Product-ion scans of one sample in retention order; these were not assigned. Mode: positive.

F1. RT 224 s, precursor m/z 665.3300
peak_mz: 140.0683 148.0734 180.1022 232.0940 297.1572 313.1516 315.1294 315.1671 316.1717 318.1317 320.1454 331.1632 333.2433 357.1773 370.1736 371.1776 454.1948 455.1809
height: 14.9 15.6 15.0 12.3 8.3 2.6 3.3 100.0 10.2 2.6 9.8 7.3 8.3 12.4 17.0 5.1 27.9 15.9

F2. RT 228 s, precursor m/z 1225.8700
peak_mz: 81.0701 126.0913 180.1021 181.1057 199.8365 305.1859 324.7907 337.2541 355.2636 356.2657 373.2740 374.2774 391.2850 513.7949 574.3459 594.1378 771.0836 792.0740
height: 3.3 3.5 100.0 11.6 3.0 13.4 2.8 4.4 47.1 6.7 34.8 4.1 4.0 3.2 3.1 3.1 3.1 3.3

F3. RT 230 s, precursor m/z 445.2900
peak_mz: 81.0701 93.0699 95.0855 105.0698 107.0856 109.1012 119.0856 121.1011 133.1011 135.1169 145.1012 147.1168 157.1013 159.1169 161.1326 391.2623 409.2669 427.2750
height: 88.7 68.7 100.0 52.4 80.7 94.5 74.0 76.2 71.8 52.0 68.9 67.5 54.9 75.4 50.0 55.8 74.3 76.8

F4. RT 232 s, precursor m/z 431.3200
peak_mz: 81.0701 93.0700 95.0856 105.0700 107.0856 109.1012 119.0855 121.1012 133.1012 135.1169 145.1012 147.1168 159.1169 161.1326 173.1323 355.2636 412.2876 413.3087
height: 96.6 65.4 100.0 51.5 88.5 85.0 68.9 76.6 70.8 54.4 69.8 70.3 94.4 59.3 53.6 85.4 50.9 91.7

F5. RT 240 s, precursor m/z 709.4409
peak_mz: 81.0701 180.1016 217.0861 218.0900 255.2110 269.1897 283.1685 299.1631 315.1956 329.1744 329.2474 337.1783 341.2482 345.1700 346.1715 355.1884 377.1674 377.2282
height: 5.0 5.8 47.3 5.1 3.8 7.4 11.4 7.7 8.5 10.4 9.5 3.9 8.6 100.0 17.9 10.3 13.0 6.0

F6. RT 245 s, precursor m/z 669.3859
peak_mz: 126.0914 150.0914 164.1070 166.0865 168.1020 180.1020 192.1019 210.1126 234.1126 252.1230 253.1263 275.1750 293.1853 317.1857 335.1961 359.1969 377.2074 378.2093
height: 13.6 29.2 17.1 13.6 31.2 9.5 27.6 35.3 47.3 100.0 11.4 7.4 19.3 17.6 29.2 10.4 30.8 7.3

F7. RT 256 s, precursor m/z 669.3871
peak_mz: 83.0856 126.0914 150.0914 164.1071 166.0864 168.1021 180.1022 192.1017 210.1126 234.1127 252.1230 253.1260 293.1855 317.1850 335.1966 359.1963 377.2070 378.2102
height: 8.9 14.1 27.3 19.7 18.3 36.3 14.6 31.1 32.4 52.3 100.0 13.7 23.1 14.8 24.8 10.7 39.6 6.9

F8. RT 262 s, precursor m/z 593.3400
peak_mz: 122.0601 124.0759 136.1122 140.0681 156.0767 168.0659 180.1021 181.1055 259.1807 299.1742 300.1824 301.1542 302.1571 303.1700 304.1735 347.1603 593.3484
height: 2.3 3.5 8.4 2.3 2.1 2.1 100.0 9.2 5.3 5.8 2.3 15.7 2.4 13.5 2.2 9.0 2.9

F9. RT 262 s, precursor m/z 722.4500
peak_mz: 126.0915 138.0913 162.0913 166.0858 168.1020 180.1020 181.1055 245.1653 287.1752 288.1573 293.1863 303.1694 304.1730 305.1852 306.1887 430.2702 431.2742
height: 2.8 3.7 2.5 5.0 12.2 100.0 10.5 2.8 6.9 3.8 2.1 2.7 2.2 26.1 5.1 33.8 8.3

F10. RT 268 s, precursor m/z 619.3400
peak_mz: 148.0733 184.0733 202.0839 203.0873 313.1518 314.1549 315.1674 316.1710 327.1677 328.1707 619.3469
height: 24.6 3.2 100.0 11.3 4.0 4.2 96.7 17.3 19.9 3.8 3.5

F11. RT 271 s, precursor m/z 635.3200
peak_mz: 140.0682 164.0471 180.1021 224.0596 242.0698 331.1403 332.1419 343.1424 344.1435 349.1439 350.1471 367.1550 385.1449 444.3114 456.2179 462.3221 510.2282 635.3192
height: 8.7 13.3 21.5 20.4 6.2 49.5 9.0 35.6 6.7 100.0 16.3 24.3 6.8 6.0 9.8 16.0 16.5 17.6

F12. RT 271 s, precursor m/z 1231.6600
peak_mz: 180.1019 224.0597 242.0703 331.1323 349.1437 350.1467 361.1425 367.1544 368.1556 385.1433 456.2170 510.2272 511.2303 635.3130
height: 2.7 9.3 3.4 11.3 100.0 11.8 2.5 25.9 3.2 8.8 6.9 9.8 2.1 4.1

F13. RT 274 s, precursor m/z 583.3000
peak_mz: 148.0733 180.1018 184.0733 202.0838 203.0873 327.1677 328.1712 537.2926
height: 28.4 5.2 3.4 100.0 9.8 29.3 5.0 2.9

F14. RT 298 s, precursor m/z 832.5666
peak_mz: 57.0704 62.0605 71.0859 81.0701 95.0856 155.0105 268.2634 299.2575 300.2608 379.2245 422.2666 423.2700 440.2772 441.2805
height: 2.7 25.4 2.1 2.1 3.0 4.7 6.1 100.0 17.3 5.2 20.3 4.1 26.5 5.4

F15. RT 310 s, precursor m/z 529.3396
peak_mz: 57.0699 71.0853 81.0701 83.0850 89.0598 93.0700 95.0854 107.0850 109.1011 119.0851 121.1006 133.0854 135.1162 180.1019 181.1054 404.2449 511.3429 512.3470
height: 2.7 2.4 4.3 2.3 4.4 3.3 3.8 2.5 3.9 2.3 2.3 2.4 2.5 100.0 8.7 2.5 8.5 2.6

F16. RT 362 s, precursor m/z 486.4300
peak_mz: 52.9479 57.0704 113.9474 177.1283 263.0834 315.2766 319.1453 375.2081 381.6967 431.2705
height: 4.9 6.1 5.8 7.0 14.7 6.3 69.6 100.0 7.5 37.8

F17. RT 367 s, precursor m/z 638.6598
peak_mz: 73.0286 87.0442 91.9240 108.9132 133.0855 309.3249 310.3097 311.3142 322.0445 327.3375 332.9012 388.2123 418.8740 446.5256 542.5513 593.5912
height: 4.6 6.2 4.8 5.3 6.1 37.6 100.0 22.1 5.7 33.2 5.5 6.8 5.6 6.5 6.6 9.9

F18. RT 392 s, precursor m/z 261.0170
peak_mz: 152.9848 170.9948 176.0003 178.9870 194.0110 195.0130 217.0277 238.0015
height: 14.1 19.0 48.1 4.5 100.0 4.9 8.9 35.9

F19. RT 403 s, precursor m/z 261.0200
peak_mz: 112.9500 118.8851 152.9842 170.9950 176.0007 184.9744 193.8222 194.0111 195.0150 219.9916 238.0015 246.1834
height: 3.3 4.0 26.8 26.5 65.7 4.3 3.9 100.0 14.9 6.4 39.5 4.1

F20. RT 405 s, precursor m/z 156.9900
peak_mz: 57.0704 74.9378 92.9482 102.0912 115.0867 115.9641 133.9745
height: 2.6 24.6 8.4 19.9 2.4 100.0 23.1

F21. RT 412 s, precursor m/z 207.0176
peak_mz: 59.0496 73.0651 115.9641 124.0868 133.9746 149.0709 156.9901 165.1137 165.9910 166.0975 184.0016
height: 2.3 21.4 100.0 4.4 27.4 4.8 7.7 16.1 9.3 5.1 17.4

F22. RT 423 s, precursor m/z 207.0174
peak_mz: 73.0651 115.9640 124.0865 133.9745 149.0712 156.9914 165.1134 165.9908 166.0975 184.0014
height: 18.3 100.0 3.3 28.0 6.7 6.4 10.8 10.5 6.9 16.7

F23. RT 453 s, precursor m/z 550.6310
peak_mz: 64.9777 90.9769 162.9975 182.2105 278.2808 285.0337 550.6295
height: 8.0 5.1 12.5 5.2 5.3 6.3 100.0

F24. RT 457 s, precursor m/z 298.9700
peak_mz: 64.9780 89.0597 90.9767 103.0391 162.9979 164.0011 184.8893 230.9856
height: 3.3 3.2 33.9 2.4 100.0 2.9 11.5 6.7

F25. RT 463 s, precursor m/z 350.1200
peak_mz: 90.9768 210.0080 227.0356 228.0192 229.0149 251.0353 268.0615 269.0648 309.0877 310.0927 350.1150
height: 6.3 2.1 5.7 3.4 4.3 2.0 100.0 11.3 42.6 6.2 2.3

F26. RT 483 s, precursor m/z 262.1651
peak_mz: 51.9862 68.9559 84.9598 90.9767 92.8973 95.0856 139.0391 149.0233 149.0962 178.8673 203.1782 206.1127 237.9082 238.9487 238.9742 248.9132 255.9200
height: 5.2 6.4 44.5 9.6 6.3 6.3 8.6 11.4 53.5 6.7 7.2 7.5 100.0 12.0 7.0 6.5 14.4

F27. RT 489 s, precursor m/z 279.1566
peak_mz: 55.9349 57.0704 81.0700 84.9598 90.9767 149.0235 150.0267 167.0345 183.9116 200.9190 201.9226 213.9227 214.9230 228.9129 231.9329 237.9084 256.9090
height: 2.6 24.0 2.2 6.9 5.7 100.0 11.8 3.1 5.6 2.6 2.4 31.7 2.6 2.6 7.5 3.9 2.3

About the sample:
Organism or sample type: Rattus norvegicus
Acquired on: Q Exactive
Preparation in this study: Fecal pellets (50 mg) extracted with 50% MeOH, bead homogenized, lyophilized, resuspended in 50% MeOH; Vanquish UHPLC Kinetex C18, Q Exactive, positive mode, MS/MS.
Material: feces
Project: ONR RatStudy
Repository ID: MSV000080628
